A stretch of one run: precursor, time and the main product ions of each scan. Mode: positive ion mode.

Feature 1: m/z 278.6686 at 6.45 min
112.991: 10000
210.968: 7837
104.107: 7461
192.961: 7090
228.975: 7017
149.020: 6567
136.928: 6270
180.958: 6045
185.076: 5674
175.189: 5225
154.939: 4626
272.045: 4478
231.009: 4402
184.994: 4180
241.003: 4180
122.951: 4104
177.097: 4031
208.218: 3955
184.071: 3879
236.171: 3806
236.957: 3806
252.955: 3730

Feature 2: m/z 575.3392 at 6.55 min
184.072: 10000
104.106: 6099
573.346: 3474
422.368: 3167
301.142: 2935
339.085: 2625
573.364: 2625
357.724: 2549
261.038: 2433
109.036: 2240
292.732: 2240
417.457: 2240
477.223: 2201
510.335: 2162
207.997: 2124
515.310: 2124
303.099: 2085
256.273: 1969
257.260: 1969
442.932: 1930
249.080: 1892
300.286: 1892

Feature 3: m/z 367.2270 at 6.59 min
365.269: 10000
161.105: 9028
291.742: 8613
121.090: 8472
205.084: 8335
365.366: 8057
260.158: 7915
145.065: 7778
261.759: 7778
288.200: 7637
119.084: 7363
141.066: 7363
149.103: 7363
110.100: 7222
241.105: 7222
301.176: 7222
329.892: 7222
153.130: 7085
175.057: 6943
347.259: 6943
157.103: 6807
186.124: 6807

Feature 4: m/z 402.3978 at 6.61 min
340.357: 10000
402.394: 8457
341.360: 2427
154.937: 1191
296.341: 1088
384.376: 1088
102.095: 970
239.244: 970
340.400: 927
352.028: 823
128.037: 809
400.337: 794
347.153: 765
97.066: 750
322.103: 750
268.335: 735
298.308: 706
322.335: 706
223.996: 691
278.862: 691
283.258: 691
158.055: 676

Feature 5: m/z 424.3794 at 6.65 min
279.094: 10000
135.084: 9154
222.940: 8816
329.885: 8816
154.942: 8647
332.883: 8647
285.101: 8308
339.260: 8139
270.280: 7970
302.012: 7970
409.223: 7970
342.230: 7801
223.906: 7625
356.306: 7625
140.064: 7456
405.129: 7456
422.220: 7456
228.068: 6949
348.224: 6949
180.007: 6610
310.708: 6610
181.987: 6441

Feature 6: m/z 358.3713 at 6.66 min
358.368: 10000
340.351: 3320
106.087: 1426
136.929: 770
154.944: 707
356.346: 676
102.088: 583
121.099: 572
335.381: 572
343.295: 572
210.890: 562
168.907: 531
187.108: 531
219.011: 531
317.001: 531
105.074: 520
135.116: 510
315.357: 510
335.017: 510
296.339: 479
250.872: 468
341.355: 468

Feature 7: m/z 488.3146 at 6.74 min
445.272: 10000
176.992: 8354
446.275: 4888
294.319: 3066
195.007: 2888
305.931: 2844
382.099: 2578
140.069: 2534
328.074: 2400
339.110: 2267
445.350: 2222
103.094: 2178
212.231: 2134
382.815: 2134
428.262: 2089
289.145: 2045
311.104: 2045
326.071: 2045
331.205: 2045
420.182: 2045
284.198: 2000
132.965: 1956

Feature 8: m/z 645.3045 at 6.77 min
465.233: 10000
286.989: 6509
466.231: 4348
645.305: 3936
521.511: 3237
520.510: 2253
290.151: 2031
301.301: 1936
298.978: 1746
283.012: 1682
497.185: 1682
173.812: 1587
512.462: 1587
560.231: 1587
132.102: 1555
184.071: 1555
191.112: 1555
283.281: 1555
247.237: 1523
466.391: 1492
395.259: 1460
248.161: 1428

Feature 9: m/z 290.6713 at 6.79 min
184.072: 10000
236.990: 9292
228.970: 9175
192.956: 7764
258.157: 7764
166.152: 7529
266.942: 7061
149.031: 6943
211.977: 6704
254.999: 6001
225.947: 5884
168.045: 5767
97.113: 5649
162.946: 5649
197.989: 5410
112.988: 5293
248.935: 5293
222.012: 5176
135.112: 4941
200.978: 4941
177.959: 4707
233.981: 4707

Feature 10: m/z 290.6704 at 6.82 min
154.941: 10000
232.924: 7363
239.924: 7144
119.085: 6484
104.118: 6372
184.075: 6372
172.948: 6045
118.921: 5933
187.067: 5605
112.991: 5493
196.129: 5273
208.000: 5273
105.087: 5054
250.167: 5054
182.944: 4834
170.015: 4724
217.084: 4724
139.026: 4504
194.967: 4395
249.177: 4395
201.923: 4285
210.966: 4065

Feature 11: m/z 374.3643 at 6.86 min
326.344: 10000
374.361: 8130
118.084: 6401
124.988: 4102
328.319: 3813
328.384: 3596
334.216: 3596
130.107: 3452
358.886: 3452
127.038: 3381
154.932: 3381
109.100: 3311
231.245: 3237
314.308: 3167
190.966: 3093
105.074: 3022
251.174: 2949
269.032: 2949
160.044: 2878
371.399: 2878
311.305: 2805
215.896: 2734

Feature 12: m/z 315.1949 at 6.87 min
136.932: 10000
112.992: 6709
241.977: 5908
154.941: 5840
184.073: 5571
134.075: 4229
242.051: 3826
300.238: 3757
196.949: 3691
192.953: 3354
180.953: 3223
210.907: 3154
225.077: 3154
177.126: 3088
232.963: 3020
68.091: 2954
210.964: 2954
261.993: 2886
201.113: 2820
229.046: 2820
242.027: 2820
105.107: 2751

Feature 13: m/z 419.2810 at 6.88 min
419.277: 10000
146.979: 1807
333.163: 1807
127.085: 1626
245.190: 1626
261.070: 1626
355.248: 1536
240.026: 1476
132.903: 1445
149.035: 1445
396.913: 1445
236.085: 1355
284.296: 1355
380.251: 1355
110.072: 1326
198.972: 1326
347.182: 1326
215.175: 1295
109.102: 1265
358.054: 1265
384.237: 1265
263.163: 1205

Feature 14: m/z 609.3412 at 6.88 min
609.335: 10000
429.274: 6631
283.018: 2849
447.285: 2849
265.006: 2739
504.274: 2329
203.053: 2219
461.243: 1836
412.804: 1753
385.060: 1726
479.272: 1561
155.006: 1534
438.289: 1534
116.072: 1506
487.267: 1398
562.360: 1398
503.240: 1370
607.360: 1370
104.108: 1343
367.322: 1343
133.105: 1315
302.138: 1315

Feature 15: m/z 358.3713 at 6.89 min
340.356: 10000
177.996: 7255
115.093: 5574
196.015: 5045
233.115: 4601
265.274: 4601
159.976: 4514
161.009: 4514
245.156: 4514
240.100: 4423
259.152: 4423
136.929: 4336
279.923: 4336
140.925: 3895
198.216: 3895
107.088: 3805
251.124: 3805
262.918: 3718
335.009: 3718
188.921: 3628
202.923: 3628
303.178: 3628

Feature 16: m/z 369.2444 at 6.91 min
149.994: 10000
151.976: 8330
202.212: 8183
293.917: 8183
336.865: 8183
343.652: 8183
296.216: 8030
311.292: 7726
284.866: 7574
112.988: 7421
53.058: 7274
258.295: 7274
313.333: 7274
253.959: 7122
312.875: 6970
208.974: 6817
174.188: 6665
176.111: 6360
267.261: 6360
171.117: 6213
192.089: 6213
288.895: 6213

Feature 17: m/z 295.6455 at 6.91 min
136.932: 10000
172.950: 6592
154.941: 6504
236.989: 2871
158.951: 2734
282.722: 2734
228.978: 2690
210.124: 2646
158.040: 2422
210.975: 2377
264.106: 2377
232.925: 2288
184.075: 2242
221.117: 2242
244.023: 2108
192.964: 2063
247.168: 2018
252.048: 2018
170.838: 1973
223.961: 1884
112.992: 1838
219.208: 1838

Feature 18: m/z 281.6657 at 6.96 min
184.071: 10000
198.964: 9458
154.945: 6738
132.104: 6411
205.974: 6304
125.002: 6196
209.146: 5977
169.158: 5762
104.108: 5435
136.930: 5000
267.033: 5000
111.112: 4890
244.107: 4890
256.262: 4890
257.263: 4890
133.004: 4783
155.016: 4783
246.953: 4783
192.961: 4673
204.145: 4673
129.100: 4565
224.127: 4565

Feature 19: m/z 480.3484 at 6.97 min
308.326: 10000
163.978: 4956
341.304: 4690
104.103: 4602
353.833: 4424
151.094: 4336
161.133: 4248
428.171: 4248
187.059: 3982
423.181: 3982
445.233: 3982
167.146: 3716
461.240: 3716
133.066: 3628
277.075: 3540
327.368: 3452
336.183: 3452
465.356: 3452
210.910: 3362
290.917: 3362
433.191: 3362
309.328: 3274

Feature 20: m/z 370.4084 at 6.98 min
370.403: 10000
202.213: 5444
154.941: 4387
230.249: 4304
294.312: 3081
159.983: 2742
125.006: 2659
158.192: 2617
258.274: 2448
260.097: 2321
281.122: 2236
106.085: 2194
220.081: 2194
210.145: 2068
200.199: 1984
252.930: 1984
136.936: 1941
310.186: 1941
343.936: 1941
268.100: 1898
354.881: 1898
311.289: 1857

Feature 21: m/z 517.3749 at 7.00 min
517.369: 10000
123.112: 2954
104.110: 1901
349.220: 1813
176.090: 1754
458.282: 1696
415.759: 1608
312.325: 1492
215.107: 1462
514.381: 1433
390.189: 1316
256.259: 1287
278.155: 1287
364.956: 1287
475.277: 1287
125.002: 1257
324.009: 1257
385.174: 1257
461.240: 1257
463.235: 1257
471.296: 1257
133.133: 1228

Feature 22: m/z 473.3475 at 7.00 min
473.344: 10000
130.005: 1544
100.077: 1138
303.102: 1077
360.837: 1016
181.020: 975
167.105: 935
292.905: 935
414.369: 894
186.127: 874
283.200: 874
198.866: 854
434.263: 854
191.104: 833
367.193: 813
380.165: 813
390.397: 813
471.819: 813
156.108: 793
221.188: 793
295.190: 772
389.318: 772

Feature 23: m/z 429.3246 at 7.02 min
311.292: 10000
429.320: 6870
200.198: 1351
313.206: 1166
135.123: 1055
189.132: 981
418.212: 981
239.105: 963
264.064: 963
293.293: 963
184.070: 944
223.130: 926
237.083: 908
255.970: 908
109.096: 870
264.132: 852
124.984: 833
256.270: 833
296.353: 833
119.089: 815
137.128: 815
159.122: 815

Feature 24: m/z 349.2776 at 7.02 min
136.932: 10000
123.080: 5420
293.211: 4656
141.033: 4351
179.144: 4275
323.365: 3816
116.104: 3665
184.075: 3665
166.124: 3589
180.157: 3589
95.089: 3359
138.101: 3359
244.085: 3359
276.198: 3359
212.012: 3281
245.093: 3281
124.085: 3206
222.089: 3054
139.026: 2976
321.971: 2976
180.955: 2900
244.913: 2900

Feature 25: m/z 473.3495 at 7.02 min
398.361: 10000
323.862: 9522
121.103: 8091
281.145: 7775
453.238: 7775
99.852: 7301
439.326: 7301
297.062: 7139
365.207: 7139
115.091: 6823
437.378: 6823
213.065: 6507
301.093: 6507
321.215: 6349
387.217: 6349
455.179: 6349
452.819: 6187
368.204: 6029
405.182: 6029
435.836: 6029
381.108: 5871
393.785: 5871

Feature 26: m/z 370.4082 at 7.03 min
370.404: 10000
230.243: 2991
368.418: 2856
258.282: 2159
134.991: 1794
199.020: 1727
165.093: 1661
177.996: 1628
240.270: 1594
326.340: 1495
129.054: 1462
320.973: 1462
136.934: 1428
195.962: 1428
210.962: 1428
146.073: 1395
196.074: 1395
356.055: 1395
205.130: 1362
244.092: 1362
342.241: 1329
357.118: 1295

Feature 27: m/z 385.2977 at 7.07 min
105.071: 10000
159.978: 5967
320.880: 4824
311.192: 4648
238.143: 4561
183.057: 4385
220.934: 4385
279.899: 4299
359.263: 4299
185.980: 4124
209.964: 4124
195.083: 4036
366.245: 4036
292.908: 3948
171.031: 3684
228.976: 3684
56.935: 3596
118.084: 3596
194.121: 3596
286.308: 3596
338.367: 3596
123.114: 3508

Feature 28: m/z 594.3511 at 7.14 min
104.108: 10000
302.147: 3604
184.076: 3489
510.801: 3430
504.251: 3313
529.269: 3140
95.050: 3022
181.095: 2966
209.019: 2966
460.230: 2849
330.185: 2732
334.241: 2732
293.051: 2673
162.958: 2617
471.294: 2617
155.004: 2559
230.127: 2559
263.163: 2559
345.169: 2559
147.012: 2500
480.804: 2500
311.251: 2441

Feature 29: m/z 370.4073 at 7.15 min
370.403: 10000
296.329: 2000
240.266: 1691
215.075: 1549
235.081: 1549
277.058: 1493
177.989: 1437
290.954: 1437
192.953: 1353
324.094: 1353
202.178: 1324
288.232: 1295
310.196: 1267
136.928: 1240
152.145: 1240
229.226: 1240
314.343: 1183
312.291: 1127
324.316: 1127
241.151: 1014
241.269: 1014
273.257: 1014

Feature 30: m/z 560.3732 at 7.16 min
501.294: 10000
284.293: 9946
560.365: 9160
104.105: 6816
557.348: 4636
256.264: 4246
356.919: 3687
379.185: 3630
408.733: 2849
502.300: 2793
538.124: 2793
93.039: 2681
347.331: 2681
473.276: 2681
208.000: 2571
451.337: 2571
309.136: 2515
431.285: 2515
116.102: 2458
177.161: 2458
556.457: 2458
487.878: 2402

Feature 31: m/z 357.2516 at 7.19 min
355.282: 10000
181.843: 3369
147.049: 3315
299.123: 3315
178.984: 3044
232.827: 2988
276.135: 2827
289.108: 2771
204.146: 2610
276.929: 2500
225.078: 2445
268.293: 2445
251.064: 2391
291.202: 2391
178.006: 2336
192.178: 2336
259.229: 2336
296.285: 2336
194.218: 2283
234.904: 2228
335.046: 2174
196.997: 2119

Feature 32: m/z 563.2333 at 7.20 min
563.227: 10000
381.334: 3372
501.298: 2310
184.075: 2263
475.275: 1755
502.312: 1593
187.098: 1432
393.726: 1362
502.295: 1339
492.202: 1201
533.713: 1201
393.225: 1132
104.106: 1108
454.399: 1108
521.243: 1108
135.119: 1063
363.222: 1063
515.216: 1039
146.985: 1016
161.095: 1016
491.227: 1016
258.276: 993

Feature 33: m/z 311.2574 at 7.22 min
136.930: 10000
276.916: 6880
149.135: 6343
294.920: 6128
237.144: 5376
198.961: 5269
241.146: 4624
175.031: 4517
191.076: 4517
291.164: 4409
198.112: 4302
309.185: 4302
162.945: 4194
253.104: 4194
140.010: 4087
285.188: 4087
90.933: 3872
178.982: 3872
144.927: 3765
303.181: 3765
250.859: 3655
244.014: 3547

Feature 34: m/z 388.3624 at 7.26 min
105.067: 10000
341.174: 3423
219.075: 2059
386.393: 1993
329.882: 1827
181.028: 1760
114.952: 1727
368.418: 1727
158.060: 1628
255.226: 1628
256.266: 1594
218.887: 1561
108.903: 1528
193.100: 1528
361.219: 1528
368.391: 1528
136.932: 1495
296.288: 1495
176.103: 1462
287.160: 1462
300.976: 1462
199.248: 1428

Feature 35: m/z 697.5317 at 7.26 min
695.411: 10000
640.463: 9531
542.495: 8438
697.524: 7969
184.074: 7031
544.505: 6016
178.023: 5781
241.195: 5000
372.967: 4844
149.060: 4609
532.951: 4375
592.269: 4375
291.165: 4219
636.042: 3984
641.467: 3984
368.200: 3906
545.580: 3906
585.348: 3906
391.342: 3750
362.343: 3672
556.519: 3672
558.542: 3594

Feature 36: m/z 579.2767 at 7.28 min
579.274: 10000
535.268: 9858
536.270: 4690
208.000: 3923
561.262: 3254
338.352: 3110
369.337: 3110
184.074: 2917
577.419: 2917
120.970: 2776
251.121: 2727
298.280: 2632
405.250: 2537
217.055: 2488
398.881: 2440
105.111: 2393
316.042: 2393
284.285: 2345
285.292: 2345
287.146: 2345
400.850: 2345
561.997: 2201

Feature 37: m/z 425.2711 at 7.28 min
256.259: 10000
255.233: 8423
316.035: 7896
133.103: 7500
165.093: 6445
220.934: 6445
201.201: 6313
95.903: 6187
197.013: 6187
270.284: 6187
211.098: 6055
258.135: 6055
320.179: 6055
340.228: 5923
153.054: 5791
195.999: 5791
218.828: 5791
127.107: 5659
146.071: 5659
155.011: 5527
222.913: 5527
284.288: 5527

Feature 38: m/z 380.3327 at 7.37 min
380.330: 10000
172.109: 3877
136.930: 3633
124.846: 2367
155.084: 2205
159.986: 2205
157.102: 2123
176.146: 2041
313.201: 2041
142.077: 2000
123.119: 1959
166.910: 1959
215.993: 1959
250.923: 1959
158.964: 1919
80.883: 1877
144.075: 1877
181.990: 1837
169.092: 1796
209.169: 1796
321.237: 1796
121.110: 1755

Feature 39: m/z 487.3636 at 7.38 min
487.359: 10000
256.266: 2400
484.374: 2057
404.730: 1162
94.068: 1143
338.340: 1124
328.320: 1028
378.326: 1028
161.128: 972
236.186: 952
381.132: 952
408.226: 933
162.831: 914
319.112: 914
484.414: 895
207.135: 876
257.282: 876
446.871: 876
341.186: 857
295.193: 838
161.097: 819
324.965: 819

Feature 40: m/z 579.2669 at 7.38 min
535.270: 10000
536.277: 3940
367.183: 2861
362.256: 2119
489.291: 2119
295.193: 2081
197.156: 2007
576.494: 1934
77.948: 1896
506.258: 1821
513.782: 1821
183.108: 1785
208.000: 1785
421.200: 1785
182.103: 1747
328.143: 1747
294.882: 1710
299.191: 1710
318.203: 1710
350.921: 1710
559.308: 1710
577.375: 1710

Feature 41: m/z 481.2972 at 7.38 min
174.146: 10000
355.222: 9175
481.298: 7686
341.786: 4792
129.100: 4297
192.956: 4297
312.309: 4297
185.113: 4133
356.225: 4133
423.313: 4133
479.223: 4133
436.206: 4050
404.858: 3967
313.332: 3718
195.070: 3635
469.304: 3555
329.167: 3472
384.139: 3472
400.862: 3472
317.196: 3389
116.068: 3306
308.336: 3306

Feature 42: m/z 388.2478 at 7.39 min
341.176: 10000
105.068: 8267
276.121: 7710
167.102: 7095
172.114: 4861
123.115: 3408
137.107: 3352
354.024: 3352
277.114: 3240
120.090: 3127
227.966: 3074
368.393: 3074
153.165: 3018
333.158: 2961
149.009: 2905
106.086: 2849
150.106: 2849
93.073: 2793
119.085: 2793
142.063: 2793
182.103: 2793
332.223: 2793

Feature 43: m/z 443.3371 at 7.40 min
443.334: 10000
380.359: 1969
315.159: 1632
145.085: 1450
369.384: 1425
105.070: 1399
287.126: 1399
109.099: 1373
320.203: 1373
201.153: 1295
385.165: 1295
110.909: 1243
162.017: 1243
313.336: 1243
248.179: 1218
382.371: 1218
112.994: 1191
293.814: 1191
372.787: 1191
133.108: 1140
212.239: 1140
295.323: 1140

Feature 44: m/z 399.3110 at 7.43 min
399.307: 10000
363.181: 2952
368.383: 1833
284.195: 1476
247.106: 1333
117.073: 1310
104.966: 1285
131.087: 1285
245.190: 1285
135.957: 1214
163.025: 1214
210.131: 1214
230.248: 1190
261.123: 1190
109.100: 1166
151.148: 1166
343.193: 1166
355.200: 1143
167.893: 1095
269.917: 1095
134.029: 1071
138.064: 1071

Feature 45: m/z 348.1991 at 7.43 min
219.170: 10000
231.141: 7212
303.186: 4966
140.045: 4829
343.210: 3877
295.190: 3809
170.088: 3743
165.164: 3606
348.194: 3606
112.024: 3538
246.953: 3538
263.186: 3538
291.144: 3469
135.051: 3401
150.091: 3401
322.907: 3401
221.197: 3198
289.192: 3198
107.084: 3130
149.021: 3130
208.138: 3130
150.067: 3062

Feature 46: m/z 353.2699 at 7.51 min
303.183: 10000
295.193: 8901
285.171: 8350
119.089: 7031
205.053: 6704
200.133: 6484
139.989: 6265
112.030: 5825
223.089: 5713
176.067: 5605
157.106: 5386
211.034: 5273
267.185: 5166
232.284: 5054
135.087: 4834
117.077: 4724
225.785: 4724
263.983: 4724
153.091: 4614
242.061: 4504
313.093: 4504
148.112: 4395

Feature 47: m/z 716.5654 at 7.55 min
339.289: 10000
325.272: 7061
184.074: 5527
577.511: 3706
392.288: 3035
251.232: 2908
383.174: 2588
273.031: 2108
389.185: 2108
149.133: 2013
340.290: 2013
121.104: 1821
241.155: 1821
530.460: 1821
575.527: 1757
365.310: 1693
185.074: 1630
247.240: 1630
659.311: 1630
104.108: 1598
130.051: 1598
351.279: 1598

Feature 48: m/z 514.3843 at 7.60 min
350.256: 10000
350.756: 5059
231.144: 2773
119.085: 2264
351.257: 2057
367.192: 1774
358.246: 1434
370.766: 1302
242.218: 1265
133.103: 1245
348.695: 1245
261.160: 1207
395.828: 1207
348.206: 1113
101.062: 1094
202.093: 1057
514.385: 1057
240.144: 1038
357.667: 1038
337.124: 1000
349.185: 1000
491.178: 1000

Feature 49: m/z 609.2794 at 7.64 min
353.263: 10000
591.266: 7681
256.260: 4634
338.342: 4451
560.235: 4451
295.675: 3840
257.268: 3416
367.190: 3416
251.137: 3354
170.109: 3293
121.110: 3232
341.738: 3232
252.908: 3171
277.141: 3171
376.232: 3171
547.234: 3171
311.283: 3110
212.230: 3049
259.146: 3049
277.220: 3049
606.508: 2988
323.182: 2927

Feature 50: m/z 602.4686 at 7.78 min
602.462: 10000
300.289: 2844
600.466: 1362
301.291: 1244
120.087: 1057
199.144: 1039
119.089: 1005
185.132: 988
155.081: 954
141.052: 920
316.212: 920
184.067: 869
277.198: 869
292.217: 869
307.250: 869
500.225: 869
263.166: 852
207.117: 835
298.311: 835
368.876: 835
508.784: 818
179.104: 801

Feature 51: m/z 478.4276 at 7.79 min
200.199: 10000
478.422: 2136
368.307: 1844
369.213: 1780
285.091: 1748
109.096: 1683
202.203: 1650
205.153: 1554
217.107: 1554
201.203: 1521
233.151: 1521
280.288: 1521
349.203: 1456
200.037: 1423
343.162: 1423
343.194: 1423
355.001: 1423
153.128: 1392
236.945: 1359
256.254: 1359
219.170: 1327
236.128: 1327

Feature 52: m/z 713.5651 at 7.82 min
339.290: 10000
325.272: 8735
574.519: 7646
575.534: 5205
558.523: 4299
340.293: 4209
184.072: 4072
577.520: 4072
659.287: 3982
149.132: 3755
557.516: 3711
378.275: 3303
339.329: 2896
392.289: 2715
252.238: 2444
633.316: 2444
233.233: 2354
245.221: 2354
323.264: 2354
507.023: 2354
576.541: 2354
466.362: 2307

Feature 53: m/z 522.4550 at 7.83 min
244.225: 10000
98.070: 3726
378.770: 2114
296.133: 2047
133.064: 2013
185.075: 1879
151.158: 1846
225.098: 1744
146.121: 1677
309.317: 1644
352.367: 1644
194.018: 1611
520.325: 1611
184.075: 1544
456.262: 1510
214.137: 1477
388.760: 1477
507.430: 1477
199.138: 1443
246.243: 1443
339.212: 1443
220.092: 1410

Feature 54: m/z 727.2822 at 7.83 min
659.287: 10000
184.073: 6216
339.291: 2988
660.285: 2949
574.529: 2788
653.643: 2151
571.542: 2112
451.765: 2072
592.462: 2072
146.981: 2032
200.003: 2032
411.277: 2032
317.266: 1992
414.964: 1992
478.320: 1952
590.528: 1952
559.495: 1913
262.254: 1873
343.051: 1873
613.147: 1873
682.538: 1873
157.086: 1832

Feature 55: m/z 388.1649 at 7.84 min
264.266: 10000
337.211: 8682
147.111: 7583
199.149: 6592
195.995: 6372
343.246: 5933
149.021: 5493
377.784: 5273
91.054: 5166
296.322: 5166
303.122: 5054
214.918: 4944
253.114: 4834
261.234: 4834
312.059: 4834
322.142: 4724
331.219: 4724
311.185: 4614
349.256: 4614
358.237: 4504
367.262: 4504
131.082: 4285

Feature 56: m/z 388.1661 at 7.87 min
147.115: 10000
324.090: 4268
273.221: 3821
349.260: 3630
297.699: 3440
167.035: 3376
321.671: 3313
358.748: 3313
359.240: 3250
111.093: 3184
303.219: 3184
307.187: 3184
373.166: 3184
177.995: 3057
363.334: 2993
347.189: 2866
294.346: 2739
299.239: 2739
325.191: 2739
341.244: 2739
329.245: 2676
329.386: 2612

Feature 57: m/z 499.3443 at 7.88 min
438.421: 10000
283.259: 9736
443.261: 9077
121.103: 8555
348.193: 8291
256.267: 7632
348.220: 7500
205.050: 7236
104.112: 7104
150.069: 7104
334.750: 6577
348.695: 6577
263.240: 6445
267.120: 6445
151.111: 6313
237.986: 6313
326.250: 6313
425.163: 6187
135.123: 6055
201.203: 5923
387.229: 5923
226.952: 5791

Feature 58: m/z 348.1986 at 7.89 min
219.174: 10000
220.176: 2783
335.151: 2529
317.140: 1915
203.141: 1060
124.975: 856
336.150: 830
284.252: 817
84.094: 779
334.209: 779
285.175: 728
293.209: 715
175.147: 703
303.005: 703
264.271: 690
318.145: 690
208.080: 651
300.724: 651
112.910: 638
221.120: 638
306.265: 638
147.899: 626

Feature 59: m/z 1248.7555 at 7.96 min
691.315: 10000
692.316: 5601
581.422: 1892
580.419: 1754
609.272: 1053
693.321: 815
611.194: 777
635.387: 714
553.575: 627
692.424: 627
437.188: 602
681.906: 589
175.142: 576
639.463: 576
613.532: 564
538.761: 551
560.452: 551
610.286: 551
660.292: 551
677.012: 539
691.512: 526
595.061: 514

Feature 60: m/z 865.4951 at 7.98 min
184.073: 10000
553.255: 4485
554.265: 2395
226.951: 1978
660.310: 1504
195.117: 1393
183.949: 1337
172.091: 1309
365.176: 1282
431.495: 1282
121.101: 1198
747.520: 1198
248.233: 1170
728.254: 1170
820.609: 1170
546.187: 1142
587.569: 1142
580.417: 1115
792.508: 1115
708.392: 1086
510.127: 1058
297.995: 1031

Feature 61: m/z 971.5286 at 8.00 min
335.214: 10000
659.285: 7407
336.255: 4810
660.282: 4495
637.302: 4304
335.243: 3796
177.105: 3735
336.218: 3545
226.961: 3228
354.061: 3101
331.259: 3037
334.118: 2974
463.290: 2974
525.296: 2786
640.831: 2786
337.203: 2722
279.879: 2659
678.331: 2659
931.468: 2595
181.125: 2532
498.976: 2532
104.106: 2468

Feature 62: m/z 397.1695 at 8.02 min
365.144: 10000
147.115: 6333
394.314: 6001
189.163: 4333
371.773: 4333
288.928: 4268
209.096: 3533
338.121: 3467
389.874: 3467
111.122: 3333
243.067: 3333
307.198: 3333
245.152: 3267
166.134: 3201
296.195: 3201
356.148: 3201
378.414: 3201
381.317: 3132
385.750: 3132
148.119: 3066
206.971: 3066
252.114: 3066

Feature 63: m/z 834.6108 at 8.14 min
184.074: 10000
834.604: 1263
207.994: 1115
818.561: 1028
174.200: 806
650.378: 781
201.034: 756
390.166: 731
465.326: 719
109.013: 694
448.348: 694
204.114: 645
398.384: 645
345.081: 595
235.130: 582
236.260: 582
451.275: 582
449.254: 570
525.383: 570
288.929: 558
349.201: 558
352.241: 558

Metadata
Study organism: Bryozoan and Tunicates
Acquired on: maXis
Study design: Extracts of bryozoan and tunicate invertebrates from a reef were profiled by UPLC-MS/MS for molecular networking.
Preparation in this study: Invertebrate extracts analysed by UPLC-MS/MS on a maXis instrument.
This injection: material: invertebrate extract (bryozoan or tunicate); method: UPLC-MS/MS, maXis
Data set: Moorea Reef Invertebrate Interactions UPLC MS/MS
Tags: SILAC, Yeast
